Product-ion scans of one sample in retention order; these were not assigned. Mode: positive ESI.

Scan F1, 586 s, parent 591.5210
       No.        m/z       相対強度
         1    123.118       4.19
         2    239.237       4.55
         3    243.212       9.63
         4    261.222      52.28
         5    262.226       9.94
         6    313.274     100.00
         7    314.277      24.29
         8    315.277       4.20
         9    317.247       8.57
        10    335.257      77.13
        11    336.262      21.44
        12    573.487      45.83
        13    574.492      19.33
        14    575.503       3.65

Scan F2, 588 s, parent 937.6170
       No.        m/z       相対強度
         1    936.556       0.81
         2    937.474       0.64
         3    937.506       0.65
         4    937.586     100.00
         5    937.676       2.71

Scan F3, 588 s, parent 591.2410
       No.        m/z       相対強度
         1    243.212       9.99
         2    261.221      51.09
         3    262.227       9.99
         4    313.275     100.00
         5    314.277      22.20
         6    317.248       8.21
         7    335.259      71.64
         8    336.262      16.65
         9    533.252       8.10
        10    573.488      41.67
        11    574.491      15.75

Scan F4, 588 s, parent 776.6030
       No.        m/z       相対強度
         1    184.074     100.00
         2    185.078       7.35
         3    757.554      15.54
         4    758.568      98.44
         5    759.570      44.41
         6    760.573      10.33

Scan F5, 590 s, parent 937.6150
       No.        m/z       相対強度
         1    936.555       1.57
         2    937.584     100.00
         3    937.682       1.70

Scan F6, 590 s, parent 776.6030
       No.        m/z       相対強度
         1    184.074     100.00
         2    185.078       8.14
         3    399.212       7.23
         4    400.212       3.56
         5    757.556      21.13
         6    758.568      96.92
         7    759.571      41.36
         8    760.578      11.20

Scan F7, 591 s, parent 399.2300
       No.        m/z       相対強度
         1     57.069      45.55
         2    156.139     100.00
         3    199.073      65.68
         4    243.070      65.08
         5    283.263      32.39
         6    299.164      40.78
         7    300.142      31.42

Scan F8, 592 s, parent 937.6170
       No.        m/z       相対強度
         1    919.549     100.00

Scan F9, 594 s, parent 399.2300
       No.        m/z       相対強度
         1     57.070      33.53
         2     83.086      20.20
         3    101.097      32.95
         4    143.011      17.54
         5    156.141      89.02
         6    171.137      26.97
         7    180.905      25.79
         8    199.074     100.00
         9    243.073      25.81
        10    283.265      65.82
        11    299.160      46.70
        12    300.149      31.39
        13    311.293      36.99
        14    357.146      61.92

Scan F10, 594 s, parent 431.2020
       No.        m/z       相対強度
         1     57.070      19.46
         2     71.085      39.49
         3     85.100      43.73
         4    149.025      82.81
         5    156.138      41.03
         6    210.089      33.69
         7    243.073     100.00
         8    244.079      53.83
         9    311.297      49.25
        10    319.073      18.17
        11    321.142      49.44
        12    355.282      27.87
        13    367.237      36.84
        14    393.297      83.03

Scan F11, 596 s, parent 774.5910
       No.        m/z       相対強度
         1    184.074     100.00
         2    185.077       6.11
         3    756.553      97.95
         4    757.556      49.10
         5    758.564      34.96
         6    759.569      11.58

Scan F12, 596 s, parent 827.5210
       No.        m/z       相対強度
         1    184.074     100.00
         2    519.291      10.41
         3    578.307      35.36
         4    579.312       9.88
         5    661.392      18.52
         6    662.398      59.47
         7    663.404      21.35
         8    691.403      13.99
         9    702.430      29.78
        10    703.423      14.43
        11    743.429      13.46
        12    744.442       7.03
        13    811.494      62.45
        14    812.502      34.91

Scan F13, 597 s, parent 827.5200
       No.        m/z       相対強度
         1    184.074      87.00
         2    519.293      14.35
         3    578.306      65.09
         4    579.310      15.62
         5    661.393      25.85
         6    662.399      98.77
         7    663.403      32.91
         8    691.403      22.98
         9    702.431      48.57
        10    703.418      34.79
        11    743.434      24.31
        12    811.496     100.00
        13    812.500      58.89
        14    813.504      12.63

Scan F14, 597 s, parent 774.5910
       No.        m/z       相対強度
         1    184.074      98.34
         2    185.077       5.84
         3    756.554     100.00
         4    757.557      50.39
         5    758.565      30.20
         6    759.568       9.30

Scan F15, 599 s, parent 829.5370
       No.        m/z       相対強度
         1    184.074      23.47
         2    578.305      55.55
         3    579.309      19.72
         4    661.392      22.08
         5    662.399      93.59
         6    663.403      37.09
         7    691.403      22.06
         8    702.430      54.29
         9    703.418      41.56
        10    743.434      25.99
        11    744.438      14.09
        12    811.496     100.00
        13    812.500      60.51
        14    813.503      20.01

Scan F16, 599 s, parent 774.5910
       No.        m/z       相対強度
         1    184.074      90.77
         2    185.077       4.57
         3    756.553     100.00
         4    757.557      48.58
         5    758.564      25.39
         6    759.569       7.70

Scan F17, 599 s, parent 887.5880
       No.        m/z       相対強度
         1    275.202      19.65
         2    335.258      76.02
         3    336.262      17.20
         4    349.238      25.48
         5    489.357      12.20
         6    529.388      11.59
         7    609.270      22.08
         8    609.451     100.00
         9    610.455      38.22
        10    611.456      11.66
        11    627.461      13.26
        12    689.416      19.90
        13    707.428      21.08
        14    708.426      12.65

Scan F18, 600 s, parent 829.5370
       No.        m/z       相対強度
         1    578.306      48.79
         2    661.393      19.91
         3    662.400      79.94
         4    663.402      30.44
         5    691.402      20.24
         6    702.431      79.79
         7    703.418      67.29
         8    704.416      24.22
         9    743.435      47.38
        10    744.438      21.98
        11    783.466      16.31
        12    811.497     100.00
        13    812.500      58.42
        14    813.504      17.83

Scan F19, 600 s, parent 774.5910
       No.        m/z       相対強度
         1    184.075      96.34
         2    185.078       5.90
         3    611.468       3.20
         4    756.555     100.00
         5    757.558      50.00
         6    758.565      25.32
         7    759.571       7.86

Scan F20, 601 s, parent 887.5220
       No.        m/z       相対強度
         1    275.201      20.64
         2    335.258      66.93
         3    336.261      17.60
         4    349.237      27.60
         5    489.355      14.35
         6    529.391      15.68
         7    609.269      19.12
         8    609.450     100.00
         9    610.453      48.47
        10    611.459      15.14
        11    627.461      12.32
        12    689.417      22.71
        13    707.429      24.51
        14    708.428      13.52

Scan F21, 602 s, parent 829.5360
       No.        m/z       相対強度
         1    578.306      19.63
         2    662.399      26.42
         3    701.423      17.02
         4    702.430     100.00
         5    703.418      82.76
         6    704.415      27.37
         7    719.433      14.67
         8    742.459      16.91
         9    743.437      58.90
        10    744.437      25.04
        11    783.464      24.26
        12    784.468      12.09
        13    811.496      65.96
        14    812.500      38.73

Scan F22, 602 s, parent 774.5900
       No.        m/z       相対強度
         1    184.074      91.16
         2    185.077       5.49
         3    611.466       6.07
         4    612.469       4.53
         5    756.554     100.00
         6    757.556      49.02
         7    758.563      23.30
         8    759.570       6.17

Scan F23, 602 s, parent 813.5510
       No.        m/z       相対強度
         1    184.074     100.00
         2    185.077       7.62
         3    652.590       3.81
         4    686.455       5.86
         5    687.432       6.86
         6    715.459       5.36
         7    727.463       3.84
         8    778.537      11.50
         9    779.542       9.85
        10    780.547       3.33
        11    794.530      10.40
        12    795.528      21.48
        13    796.532      12.11
        14    797.535       3.27

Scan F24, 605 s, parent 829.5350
       No.        m/z       相対強度
         1    702.427      13.37
         2    703.404      66.19
         3    704.407      27.19
         4    741.454      19.57
         5    742.460      56.90
         6    743.440     100.00
         7    744.441      40.69
         8    745.441      10.25
         9    759.464      12.37
        10    783.465      96.18
        11    784.468      46.01
        12    785.471      13.03
        13    811.496      47.40
        14    812.500      27.82

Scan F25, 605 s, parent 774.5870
       No.        m/z       相対強度
         1    184.074      85.11
         2    185.077       5.53
         3    259.206       3.66
         4    333.242       3.31
         5    335.258       6.14
         6    611.466      20.94
         7    612.470      14.73
         8    613.472       3.14
         9    756.553     100.00
        10    757.556      48.00
        11    758.562      21.86
        12    759.567       5.32

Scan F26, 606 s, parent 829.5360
       No.        m/z       相対強度
         1    702.425       6.50
         2    703.403      43.45
         3    704.406      18.23
         4    741.453      10.11
         5    742.461      23.97
         6    743.443      27.10
         7    744.443      10.19
         8    759.464       6.39
         9    783.465     100.00
        10    784.468      51.19
        11    785.471      13.86
        12    811.495      34.70
        13    812.500      21.28
        14    813.504       7.99

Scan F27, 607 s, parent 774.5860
       No.        m/z       相対強度
         1    184.074      88.28
         2    185.077       5.46
         3    259.206       5.19
         4    333.244       5.11
         5    335.259       8.36
         6    611.468      30.52
         7    612.471      22.28
         8    613.474       5.36
         9    756.554     100.00
        10    757.557      48.24
        11    758.563      21.18
        12    759.568       5.97

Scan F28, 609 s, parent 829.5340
       No.        m/z       相対強度
         1    184.074      35.00
         2    702.424      13.21
         3    703.402      44.23
         4    704.406      17.31
         5    741.452       9.19
         6    742.461      19.70
         7    743.440      34.98
         8    744.434      11.30
         9    783.463     100.00
        10    784.467      45.48
        11    785.469      14.76
        12    811.493      40.93
        13    812.498      24.52
        14    813.495       9.57

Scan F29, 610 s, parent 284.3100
       No.        m/z       相対強度
         1     88.076     100.00
         2    102.092      59.97
         3    116.109      44.30
         4    268.973      40.16

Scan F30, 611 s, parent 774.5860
       No.        m/z       相対強度
         1    184.074      95.36
         2    185.077       6.05
         3    611.468       9.91
         4    612.471       7.04
         5    756.552     100.00
         6    757.555      49.93
         7    758.562      21.83
         8    759.566       5.21

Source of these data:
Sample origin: Camellia sinensis
This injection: material: green tea
Project: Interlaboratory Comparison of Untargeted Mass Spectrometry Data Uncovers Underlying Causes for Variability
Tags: natural products, green tea, comparison
MassIVE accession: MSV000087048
